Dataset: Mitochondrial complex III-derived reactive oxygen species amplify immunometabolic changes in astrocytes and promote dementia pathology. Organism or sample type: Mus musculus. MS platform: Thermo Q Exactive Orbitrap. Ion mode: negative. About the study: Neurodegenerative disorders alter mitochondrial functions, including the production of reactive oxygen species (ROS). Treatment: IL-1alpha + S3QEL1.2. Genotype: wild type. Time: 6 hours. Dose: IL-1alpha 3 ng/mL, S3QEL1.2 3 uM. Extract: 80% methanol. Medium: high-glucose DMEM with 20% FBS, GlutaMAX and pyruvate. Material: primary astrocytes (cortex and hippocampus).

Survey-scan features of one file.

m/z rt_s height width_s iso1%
226.003 802 4.9e4 11 -
140.012 802 4.5e4 25 -
398.886 802 3.7e4 20 -
117.075 802 3.2e4 180 -
176.943 802 2.9e4 23 -
165.019 803 1.9e5 16 -
287.995 803 9.9e4 32 -
225.985 803 7.9e4 15 -
308.978 803 3.7e4 15 -
110.036 803 2.9e4 14 -
111.031 803 2.8e4 12 -
135.050 804 5.4e4 76 -
488.877 804 3.6e4 14 -
87.045 804 3.5e4 75 -
941.847 804 3.1e4 15 -
185.118 804 2.8e4 37 -
500.972 805 2.5e5 13 14
432.856 805 9.0e4 20 -
180.066 805 4.3e4 55 -
135.031 805 3.3e4 10 -
152.046 805 3.3e4 228 -
99.009 807 2.1e5 73 -
742.068 807 1.4e5 15 25
94.972 807 5.3e4 287 -
840.044 807 4.8e4 10 -
179.035 807 4.3e4 100 -
135.945 808 1.3e5 20 -
96.966 808 9.6e4 9 -
610.798 808 7.9e4 16 -
178.940 808 7.3e4 26 -
200.986 808 5.6e4 16 -
474.812 808 5.0e4 18 -
207.014 808 3.2e4 30 -
176.035 808 3.2e4 84 -
193.953 809 2.1e5 23 17
275.088 809 1.6e5 13 -
110.025 809 1.0e5 301 -
142.998 809 1.0e5 14 -
458.852 809 8.4e4 20 -
354.838 809 6.7e4 19 -
428.856 809 5.2e4 21 -
127.003 809 5.1e4 10 -
137.940 809 4.8e4 20 -
608.836 809 4.0e4 16 -
130.023 809 3.0e4 19 -
95.976 810 1.7e5 24 -
194.956 810 8.4e4 18 -
330.879 810 6.0e4 23 -
436.827 810 4.8e4 20 -
128.040 810 3.9e4 18 -
176.944 810 3.8e4 19 -
272.924 810 3.7e4 19 -
394.846 812 1.5e5 18 -
434.864 812 1.4e5 24 -
252.924 812 6.9e4 20 -
173.009 812 5.8e4 15 -
256.910 812 5.7e4 16 -
256.917 812 3.9e4 21 -
296.894 812 3.8e4 18 -
162.041 812 3.1e4 16 -
143.054 812 3.0e4 248 -
373.065 812 2.9e4 9 -
236.902 813 2.5e5 23 -
274.872 813 1.8e5 24 -
352.890 813 1.0e5 23 -
378.886 813 5.6e4 19 -
630.819 813 5.4e4 21 -
128.030 813 4.4e4 199 -
370.989 813 4.1e4 9 -
632.781 813 4.0e4 15 -
176.928 813 4.0e4 20 -
414.886 813 3.3e4 10 -
272.019 813 3.1e4 10 -
292.906 813 2.9e4 13 -
314.880 814 2.1e5 20 -
510.861 814 1.3e5 19 -
532.843 814 1.1e5 21 -
534.802 814 9.4e4 20 -
255.913 814 7.6e4 20 -
404.053 814 7.2e4 30 -
184.974 814 6.7e4 25 -
625.186 814 4.8e4 15 -
176.020 814 4.7e4 10 -
296.869 814 3.7e4 18 -
130.014 814 3.6e4 93 -
273.013 816 2.3e5 11 -
182.997 816 2.0e5 16 -
123.056 816 8.1e4 303 -
454.838 816 7.3e4 21 -
414.858 816 6.7e4 28 -
127.003 816 4.7e4 6 -
332.980 816 2.8e4 6 -
454.976 817 9.6e4 13 -
135.031 817 5.1e4 9 -
554.824 817 3.5e4 9 -
398.955 817 3.3e4 10 -
117.929 817 2.9e4 23 -
456.846 817 2.8e4 20 -
369.976 818 2.4e5 14 -
234.914 818 4.1e4 19 -
